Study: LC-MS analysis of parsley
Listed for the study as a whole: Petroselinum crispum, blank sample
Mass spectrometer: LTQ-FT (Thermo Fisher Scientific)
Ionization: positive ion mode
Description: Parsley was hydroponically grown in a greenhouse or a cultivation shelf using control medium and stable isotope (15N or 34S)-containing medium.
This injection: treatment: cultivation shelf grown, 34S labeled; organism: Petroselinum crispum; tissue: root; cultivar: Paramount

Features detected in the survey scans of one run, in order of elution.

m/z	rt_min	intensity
517.7184	5.01	3.7e4
964.8253	5.01	3.4e4
614.3535	5.01	3.4e4
962.2454	5.01	3.2e4
691.1449	5.01	3.0e4
562.9520	5.01	2.9e4
197.0405	9.41	2.8e4
378.9952	9.46	3.2e4
267.0127	9.51	1.1e5
552.8918	9.51	9.5e4
394.9268	9.51	4.4e4
309.9739	9.51	3.6e4
460.7459	9.51	3.4e4
327.9846	9.51	3.2e4
460.7514	9.56	3.7e4
614.3397	9.59	1.0e5
502.6439	9.59	5.6e4
789.8588	9.59	5.5e4
327.9846	9.59	4.2e4
921.4941	9.59	3.4e4
426.9527	9.61	5.3e4
425.2983	9.61	5.2e4
452.9485	9.61	4.4e4
710.9015	9.61	3.6e4
567.5957	9.61	3.3e4
267.0195	9.61	3.1e4
519.3374	9.61	2.7e4
491.9286	9.61	2.7e4
402.4734	9.64	2.9e4
458.4651	9.64	2.7e4
640.8802	9.66	1.2e5
1382.1507	9.66	8.9e4
425.3038	9.66	5.5e4
460.7412	9.66	5.3e4
351.0007	9.66	3.4e4
329.9825	9.66	3.1e4
395.9596	9.69	5.3e4
540.9324	9.69	4.6e4
427.9496	9.69	3.6e4
614.2904	9.69	3.1e4
